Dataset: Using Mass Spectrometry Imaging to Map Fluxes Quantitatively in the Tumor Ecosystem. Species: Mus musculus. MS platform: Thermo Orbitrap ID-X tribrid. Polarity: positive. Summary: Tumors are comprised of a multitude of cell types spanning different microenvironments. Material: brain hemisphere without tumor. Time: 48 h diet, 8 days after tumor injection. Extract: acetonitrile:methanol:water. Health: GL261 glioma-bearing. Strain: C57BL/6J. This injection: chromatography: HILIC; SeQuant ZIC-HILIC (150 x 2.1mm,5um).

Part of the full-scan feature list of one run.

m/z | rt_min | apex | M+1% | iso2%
212.095 | 0.61 | 3.9e5 | 6 | 3
122.096 | 0.61 | 1.5e5 | 6 | -
171.113 | 0.61 | 6.3e4 | - | -
239.139 | 0.61 | 5.4e4 | - | -
884.543 | 0.67 | 1.9e5 | 62 | -
79.042 | 0.67 | 1.3e5 | 5 | -
627.535 | 0.67 | 1.1e5 | - | -
836.543 | 0.70 | 5.2e6 | 53 | 15
788.544 | 0.70 | 3.0e5 | 46 | -
790.559 | 0.70 | 2.3e5 | 57 | -
92.949 | 0.70 | 1.9e5 | - | -
812.544 | 0.70 | 1.8e5 | 49 | -
840.575 | 0.70 | 1.7e5 | 47 | -
876.560 | 0.70 | 1.4e5 | - | -
834.528 | 0.70 | 1.2e5 | - | -
564.535 | 0.73 | 2.1e5 | - | -
762.528 | 0.73 | 1.7e5 | - | -
812.655 | 0.73 | 1.0e5 | - | -
820.585 | 0.73 | 9.1e4 | - | -
105.045 | 0.73 | 5.8e4 | - | -
762.508 | 0.73 | 5.5e4 | - | -
427.378 | 0.76 | 2.5e7 | 29 | 4
444.405 | 0.76 | 1.1e7 | 28 | 5
792.554 | 0.76 | 2.5e6 | 48 | 14
768.554 | 0.76 | 1.5e6 | 46 | 14
764.523 | 0.76 | 1.3e6 | 54 | 27
748.528 | 0.76 | 1.3e6 | 56 | -
776.559 | 0.76 | 1.2e6 | 45 | 15
680.480 | 0.76 | 7.8e5 | 54 | 13
315.253 | 0.76 | 7.1e5 | 22 | -
774.544 | 0.76 | 6.8e5 | 43 | -
173.477 | 0.76 | 5.2e5 | - | -
752.559 | 0.76 | 5.0e5 | 76 | -
663.454 | 0.76 | 4.5e5 | 44 | -
790.538 | 0.76 | 4.4e5 | 53 | -
203.128 | 0.76 | 4.0e5 | 12 | -
724.528 | 0.76 | 3.0e5 | 62 | -
746.570 | 0.76 | 2.5e5 | 38 | -
516.426 | 0.76 | 2.3e5 | - | -
734.537 | 0.76 | 2.3e5 | - | -
445.399 | 0.76 | 2.1e5 | - | -
185.117 | 0.76 | 2.0e5 | - | -
488.395 | 0.76 | 1.7e5 | - | -
455.409 | 0.76 | 1.5e5 | - | -
470.254 | 0.76 | 1.5e5 | - | -
718.538 | 0.76 | 1.4e5 | 51 | -
745.558 | 0.76 | 1.3e5 | - | -
728.559 | 0.76 | 1.3e5 | 74 | -
780.589 | 0.76 | 1.3e5 | 79 | -
139.112 | 0.76 | 1.3e5 | - | -
486.435 | 0.76 | 1.2e5 | - | -
854.569 | 0.76 | 1.2e5 | 69 | -
720.554 | 0.76 | 1.1e5 | - | -
106.844 | 0.76 | 1.0e5 | - | -
88.061 | 0.76 | 7.2e4 | - | -
878.569 | 0.76 | 7.1e4 | - | -
744.590 | 0.76 | 6.8e4 | - | -
778.540 | 0.76 | 5.3e4 | - | -
760.585 | 0.79 | 3.2e7 | 47 | 9
734.570 | 0.79 | 1.1e7 | 44 | 11
782.569 | 0.79 | 8.2e6 | 49 | 11
810.601 | 0.79 | 6.5e6 | 49 | 16
806.569 | 0.79 | 6.1e6 | 48 | -
788.616 | 0.79 | 4.6e6 | 46 | 13
786.601 | 0.79 | 2.6e6 | 49 | -
834.601 | 0.79 | 2.6e6 | 52 | 13
84.509 | 0.79 | 1.4e6 | - | -
81.618 | 0.79 | 4.4e5 | - | -
740.523 | 0.79 | 4.2e5 | 37 | 18
746.606 | 0.79 | 3.7e5 | 46 | -
870.775 | 0.79 | 3.4e5 | 50 | -
86.952 | 0.79 | 3.3e5 | - | -
838.632 | 0.79 | 2.6e5 | 52 | -
90.066 | 0.79 | 2.2e5 | - | -
89.618 | 0.79 | 2.0e5 | - | -
796.585 | 0.79 | 1.8e5 | 36 | -
472.436 | 0.79 | 1.7e5 | - | -
87.624 | 0.79 | 1.5e5 | - | -
744.554 | 0.79 | 1.4e5 | - | -
570.283 | 0.79 | 1.2e5 | - | -
720.590 | 0.79 | 1.2e5 | - | -
190.145 | 0.79 | 1.0e5 | - | -
84.732 | 0.79 | 9.4e4 | - | -
702.542 | 0.79 | 9.3e4 | - | -
119.085 | 0.79 | 9.0e4 | - | -
118.065 | 0.79 | 5.6e4 | - | -
81.395 | 0.79 | 5.5e4 | - | -
732.554 | 0.81 | 2.3e6 | 45 | -
758.570 | 0.81 | 2.0e6 | 39 | 72
832.585 | 0.81 | 1.0e6 | 54 | -
760.555 | 0.81 | 7.9e5 | 47 | 10
84.621 | 0.81 | 6.6e5 | - | -
706.538 | 0.81 | 4.7e5 | 39 | -
113.059 | 0.81 | 3.0e5 | - | -
734.541 | 0.81 | 2.5e5 | - | -
760.544 | 0.81 | 2.5e5 | 45 | -
415.200 | 0.81 | 1.6e5 | - | -
774.601 | 0.81 | 1.6e5 | 49 | -
814.631 | 0.81 | 1.5e5 | 57 | -
780.554 | 0.81 | 1.5e5 | 58 | -
81.730 | 0.81 | 1.4e5 | - | -
87.063 | 0.81 | 1.3e5 | - | -
830.570 | 0.81 | 1.2e5 | - | -
718.575 | 0.81 | 9.4e4 | - | -
84.510 | 0.81 | 9.4e4 | - | -
756.554 | 0.81 | 8.3e4 | - | -
87.400 | 0.81 | 8.1e4 | - | -
860.616 | 0.81 | 6.8e4 | - | -
621.303 | 0.81 | 6.6e4 | - | -
536.165 | 0.81 | 5.4e4 | - | -
731.607 | 0.84 | 6.7e5 | 41 | -
729.591 | 0.84 | 5.4e5 | 36 | -
485.431 | 0.84 | 3.2e5 | - | -
289.274 | 0.84 | 2.2e5 | 22 | -
333.300 | 0.84 | 1.8e5 | - | -
350.327 | 0.84 | 1.5e5 | - | -
318.191 | 0.84 | 1.4e5 | - | -
392.228 | 0.84 | 1.2e5 | - | -
432.228 | 0.84 | 1.2e5 | - | -
804.553 | 0.84 | 8.9e4 | 77 | -
703.575 | 0.84 | 8.3e4 | - | -
354.285 | 0.84 | 7.5e4 | - | -
768.589 | 0.84 | 6.1e4 | - | -
415.212 | 0.87 | 3.7e6 | 24 | 4
432.238 | 0.87 | 1.9e6 | 22 | 4
473.265 | 0.87 | 2.9e5 | 31 | -
267.172 | 0.87 | 2.2e5 | - | -
348.202 | 0.87 | 1.5e5 | - | -
226.180 | 0.87 | 1.3e5 | - | -
319.284 | 0.87 | 1.3e5 | - | -
281.138 | 0.87 | 1.3e5 | - | -
336.311 | 0.87 | 1.2e5 | - | -
291.253 | 0.87 | 9.4e4 | - | -
307.248 | 0.87 | 8.7e4 | - | -
295.118 | 0.87 | 8.7e4 | - | -
250.118 | 0.87 | 8.5e4 | - | -
293.196 | 0.87 | 8.4e4 | - | -
291.217 | 0.87 | 8.3e4 | - | -
397.201 | 0.87 | 7.3e4 | - | -
306.300 | 0.87 | 6.5e4 | - | -
301.164 | 0.87 | 5.8e4 | - | -
488.358 | 0.87 | 5.2e4 | - | -
247.154 | 0.90 | 3.4e5 | - | -
119.086 | 0.90 | 2.2e5 | - | -
275.258 | 0.90 | 1.5e5 | - | -
336.326 | 0.90 | 8.8e4 | - | -
608.386 | 0.90 | 7.9e4 | - | -
652.412 | 0.90 | 7.0e4 | - | -
251.185 | 0.92 | 8.3e5 | 11 | -
309.227 | 0.92 | 1.8e5 | 16 | -
117.090 | 0.92 | 1.6e5 | - | -
173.479 | 0.92 | 1.4e5 | - | -
217.107 | 0.92 | 1.4e5 | - | -
520.333 | 0.92 | 1.2e5 | - | -
221.175 | 0.92 | 9.5e4 | - | -
228.196 | 0.92 | 9.5e4 | - | -
564.359 | 0.92 | 8.9e4 | 39 | -
696.437 | 0.92 | 5.6e4 | - | -
193.143 | 0.95 | 3.3e6 | 18 | -
193.140 | 0.95 | 4.2e5 | 16 | -
526.293 | 0.95 | 3.4e5 | 35 | -
544.340 | 0.95 | 2.9e5 | 27 | -
448.342 | 0.95 | 2.9e5 | 38 | -
426.358 | 0.95 | 2.6e5 | - | -
476.307 | 0.95 | 1.5e5 | - | -
115.075 | 0.95 | 1.4e5 | - | -
237.170 | 0.95 | 1.1e5 | - | -
522.356 | 0.98 | 7.5e5 | 28 | 5
524.371 | 0.98 | 4.8e5 | 30 | 5
400.342 | 0.98 | 3.4e5 | 35 | -
502.293 | 0.98 | 2.1e5 | 31 | -
568.340 | 0.98 | 1.6e5 | 31 | -
482.324 | 0.98 | 1.5e5 | 27 | -
432.280 | 0.98 | 1.5e5 | - | -
480.308 | 0.98 | 1.0e5 | 30 | -
254.160 | 0.98 | 9.2e4 | - | -
424.342 | 0.98 | 6.4e4 | - | -
117.091 | 1.01 | 1.9e6 | 4 | -
92.037 | 1.01 | 6.3e5 | - | -
122.096 | 1.01 | 4.3e5 | 6 | -
175.133 | 1.01 | 3.1e5 | - | -
268.175 | 1.01 | 2.4e5 | - | -
210.170 | 1.01 | 2.4e5 | - | -
215.125 | 1.01 | 2.1e5 | - | -
372.311 | 1.01 | 2.0e5 | - | -
388.254 | 1.01 | 1.2e5 | - | -
454.293 | 1.01 | 1.0e5 | - | -
398.326 | 1.01 | 9.7e4 | - | -
344.228 | 1.01 | 7.3e4 | - | -
496.323 | 1.01 | 5.6e4 | - | -
253.165 | 1.01 | 5.4e4 | - | -
496.340 | 1.04 | 2.3e6 | 24 | 4
283.175 | 1.04 | 3.1e5 | - | -
494.324 | 1.04 | 6.0e4 | - | -
370.295 | 1.04 | 5.6e4 | - | -
195.120 | 1.07 | 9.4e5 | - | -
239.149 | 1.07 | 8.6e5 | - | -
133.086 | 1.07 | 4.5e5 | - | -
238.165 | 1.07 | 2.4e5 | - | -
173.478 | 1.07 | 8.9e4 | - | -
133.085 | 1.07 | 7.2e4 | - | -
171.112 | 1.07 | 6.8e4 | - | -
151.097 | 1.10 | 8.1e5 | - | -
127.072 | 1.10 | 1.4e5 | - | -
151.095 | 1.10 | 1.3e5 | - | -
212.092 | 1.10 | 1.2e5 | - | -
232.154 | 1.10 | 5.8e4 | - | -
212.095 | 1.13 | 1.3e6 | 6 | 4
144.982 | 1.13 | 4.5e5 | 3 | 40
104.071 | 1.13 | 1.3e5 | - | -
194.085 | 1.13 | 1.1e5 | 10 | -
235.913 | 1.13 | 9.0e4 | - | -
144.981 | 1.13 | 7.4e4 | 19 | 34
121.966 | 1.13 | 6.3e4 | - | -
92.037 | 1.22 | 4.9e5 | - | -
123.055 | 1.25 | 3.7e6 | 7 | -
114.091 | 1.25 | 1.1e6 | - | -
123.054 | 1.25 | 6.1e5 | 8 | 1
80.049 | 1.28 | 1.4e5 | 6 | -
123.055 | 1.34 | 4.2e6 | 6 | -
81.045 | 1.41 | 1.6e5 | 7 | -
91.029 | 1.44 | 1.4e5 | - | -
79.042 | 1.50 | 1.7e5 | - | -
122.095 | 1.50 | 7.0e4 | - | -
92.036 | 1.53 | 1.5e5 | - | -
114.066 | 1.57 | 9.4e4 | - | -
92.037 | 1.66 | 7.5e5 | - | -
81.045 | 1.66 | 1.7e5 | 2 | -
91.029 | 1.66 | 1.5e5 | - | -
122.096 | 1.72 | 1.3e6 | 8 | -
122.095 | 1.72 | 2.8e5 | 7 | -
522.356 | 1.79 | 1.8e5 | 29 | 5
524.371 | 1.79 | 1.5e5 | 31 | 5
482.324 | 1.79 | 1.5e5 | 25 | 5
300.290 | 1.79 | 1.3e5 | 22 | -
114.066 | 1.79 | 1.2e5 | - | -
282.279 | 1.79 | 9.2e4 | 18 | -
136.112 | 1.79 | 8.5e4 | 7 | -
526.293 | 1.79 | 6.8e4 | 28 | -
502.293 | 1.79 | 5.9e4 | - | -
138.091 | 1.79 | 5.9e4 | - | -
480.309 | 1.79 | 5.5e4 | 38 | 14
665.583 | 1.79 | 5.3e4 | 42 | -
496.340 | 1.82 | 1.1e6 | 26 | 4
92.037 | 1.82 | 7.2e5 | - | -
454.293 | 1.82 | 1.3e5 | 20 | -
298.274 | 1.82 | 7.8e4 | 14 | 13
91.054 | 1.82 | 6.2e4 | - | -
239.139 | 1.82 | 5.7e4 | 14 | -
430.348 | 1.82 | 5.4e4 | 33 | -
280.263 | 1.82 | 5.2e4 | 14 | -
123.055 | 1.85 | 4.3e6 | - | -
80.049 | 1.85 | 4.6e5 | 2 | -
80.049 | 1.85 | 1.8e5 | 6 | -
271.075 | 1.85 | 1.6e5 | - | -
93.045 | 1.85 | 1.6e5 | - | -
298.097 | 1.85 | 1.3e5 | - | -
206.139 | 1.85 | 8.1e4 | - | -
79.042 | 1.91 | 1.7e5 | - | -
220.118 | 1.94 | 1.4e6 | 9 | 1
81.045 | 1.94 | 1.6e5 | - | -
250.093 | 1.94 | 1.1e5 | 8 | -
202.107 | 1.94 | 1.1e5 | 10 | -
81.045 | 2.03 | 1.7e5 | - | -
91.029 | 2.03 | 1.3e5 | - | -
105.045 | 2.03 | 5.8e4 | - | -
212.092 | 2.10 | 5.4e4 | - | -
92.036 | 2.13 | 2.1e5 | - | -
81.044 | 2.13 | 5.2e4 | 10 | -
246.170 | 2.19 | 1.1e5 | 11 | -
92.037 | 2.22 | 7.3e5 | - | -
91.029 | 2.22 | 1.5e5 | - | -
92.036 | 2.35 | 1.7e5 | - | -
102.128 | 2.51 | 5.4e4 | - | -
268.099 | 2.57 | 2.1e6 | 29 | 2
92.037 | 2.57 | 8.8e5 | 4 | -
268.097 | 2.57 | 7.0e5 | - | -
136.059 | 2.57 | 1.8e5 | - | -
171.113 | 2.57 | 6.8e4 | - | -
155.034 | 2.57 | 6.5e4 | - | -
268.104 | 2.60 | 3.1e7 | 11 | -
232.154 | 2.60 | 2.7e5 | 9 | -
201.039 | 2.60 | 2.6e5 | 11 | -
479.192 | 2.60 | 2.0e5 | 21 | -
450.055 | 2.60 | 1.3e5 | 11 | -
372.078 | 2.60 | 7.7e4 | - | -
119.035 | 2.60 | 5.8e4 | - | -
104.037 | 2.60 | 5.4e4 | - | -
136.062 | 2.63 | 4.9e6 | 4 | -
136.060 | 2.63 | 1.0e6 | 19 | -
92.036 | 2.63 | 2.0e5 | - | -
67.025 | 2.63 | 1.2e5 | - | -
173.478 | 2.63 | 1.1e5 | - | -
543.187 | 2.63 | 8.5e4 | - | -
137.059 | 2.63 | 6.8e4 | - | -
268.099 | 2.66 | 3.6e6 | 15 | 5
269.097 | 2.66 | 6.2e4 | 20 | -
136.062 | 2.72 | 5.0e6 | 5 | -
91.029 | 2.72 | 1.6e5 | - | -
79.042 | 2.72 | 1.5e5 | - | -
173.477 | 2.72 | 1.2e5 | - | -
102.128 | 2.72 | 5.7e4 | - | -
114.066 | 2.75 | 3.9e5 | 7 | -
114.065 | 2.75 | 6.4e4 | - | -
171.113 | 2.75 | 5.6e4 | - | -
114.066 | 2.81 | 9.1e5 | 3 | -
122.096 | 2.90 | 1.5e5 | 8 | -
81.045 | 3.00 | 1.6e5 | - | -
91.029 | 3.00 | 1.5e5 | 4 | -
137.046 | 3.13 | 8.9e5 | - | -
79.042 | 3.13 | 1.7e5 | - | -
137.044 | 3.13 | 1.4e5 | - | -
91.029 | 3.16 | 1.3e5 | - | -
137.046 | 3.23 | 6.1e6 | 5 | -
92.037 | 3.26 | 6.6e5 | - | -
159.028 | 3.26 | 1.2e5 | 6 | -
138.047 | 3.26 | 5.2e4 | - | -
218.139 | 3.29 | 3.0e5 | 8 | -
273.084 | 3.29 | 7.7e4 | 10 | -
241.155 | 3.29 | 7.3e4 | - | -
138.043 | 3.32 | 7.9e4 | 8 | -
332.331 | 3.42 | 6.2e4 | - | -
189.087 | 3.45 | 5.9e4 | 9 | -
81.045 | 3.48 | 1.5e5 | 4 | -
92.037 | 3.54 | 6.7e5 | - | -
144.982 | 3.54 | 8.2e4 | - | -
118.065 | 3.54 | 7.7e4 | 10 | 4
166.086 | 3.58 | 8.9e5 | 13 | 1
120.079 | 3.58 | 2.2e5 | - | -
166.084 | 3.58 | 1.3e5 | 12 | 4
91.029 | 3.61 | 1.2e5 | - | -
120.081 | 3.64 | 1.4e6 | 8 | -
166.086 | 3.64 | 1.3e6 | 9 | -
120.079 | 3.64 | 2.6e5 | 8 | 1
103.054 | 3.64 | 2.3e5 | 6 | -
166.084 | 3.64 | 1.8e5 | 8 | 3
118.065 | 3.64 | 1.7e5 | 5 | -
92.037 | 3.67 | 6.2e5 | - | -
304.300 | 3.67 | 8.8e4 | 21 | -
81.045 | 3.71 | 1.6e5 | - | -
122.096 | 3.71 | 1.1e5 | - | -
171.113 | 3.71 | 9.9e4 | - | -
139.049 | 3.71 | 8.7e4 | - | -
104.071 | 3.71 | 7.3e4 | - | -
127.073 | 3.71 | 5.5e4 | - | -
157.061 | 3.74 | 6.9e4 | - | -
112.050 | 3.77 | 1.0e5 | 4 | 2
144.982 | 3.77 | 9.7e4 | - | -
212.092 | 3.77 | 5.9e4 | - | -
118.086 | 3.84 | 2.1e5 | - | -
91.029 | 3.87 | 1.4e5 | - | -
92.036 | 3.87 | 1.3e5 | - | -
127.073 | 3.87 | 9.1e4 | 4 | -
212.095 | 3.90 | 6.8e5 | - | -
262.165 | 3.90 | 1.6e5 | 10 | -
139.050 | 3.96 | 3.4e5 | - | -
205.123 | 3.96 | 6.9e4 | - | -
92.037 | 4.00 | 6.1e5 | - | -
132.101 | 4.00 | 6.0e5 | 5 | -
118.085 | 4.00 | 5.8e5 | 7 | 2
132.101 | 4.00 | 1.1e5 | 13 | -
204.116 | 4.00 | 7.2e4 | - | -
86.096 | 4.03 | 7.0e4 | 9 | -
204.123 | 4.06 | 8.1e6 | 10 | 1
118.086 | 4.06 | 3.9e6 | 4 | -
204.120 | 4.06 | 1.4e6 | 10 | 3
132.102 | 4.06 | 8.1e5 | 4 | -
92.036 | 4.06 | 1.6e5 | - | -
86.095 | 4.06 | 1.2e5 | 11 | -
85.028 | 4.06 | 1.2e5 | - | -
137.045 | 4.09 | 7.9e6 | 8 | -
137.044 | 4.09 | 1.2e6 | - | -
138.049 | 4.09 | 4.4e5 | - | -
110.035 | 4.12 | 5.7e4 | - | -
137.046 | 4.15 | 1.1e7 | 6 | -
137.044 | 4.15 | 1.9e6 | 5 | -
269.088 | 4.15 | 9.4e5 | 10 | -
537.169 | 4.15 | 8.4e5 | 19 | 4
138.043 | 4.15 | 1.2e5 | - | -
291.070 | 4.18 | 2.3e5 | 11 | -
559.151 | 4.18 | 1.3e5 | 28 | -
119.035 | 4.18 | 7.3e4 | - | -
162.076 | 4.18 | 5.6e4 | - | -
86.096 | 4.33 | 3.7e5 | 4 | -
144.982 | 4.33 | 1.3e5 | 2 | -
171.113 | 4.33 | 1.1e5 | - | -
86.096 | 4.33 | 8.2e4 | - | -
133.031 | 4.36 | 5.6e4 | - | -
104.052 | 4.40 | 6.2e4 | 7 | 18
138.055 | 4.43 | 2.9e5 | 5 | -
248.149 | 4.43 | 2.0e5 | 10 | -
81.045 | 4.43 | 1.4e5 | - | -
91.029 | 4.43 | 1.2e5 | - | -
104.071 | 4.46 | 9.3e4 | 5 | -
150.058 | 4.49 | 1.2e6 | - | -
133.032 | 4.49 | 4.2e5 | 4 | 3
150.056 | 4.49 | 1.8e5 | 5 | 26
104.053 | 4.49 | 1.7e5 | 3 | 7
122.096 | 4.49 | 9.7e4 | - | -
92.037 | 4.53 | 5.9e5 | - | -
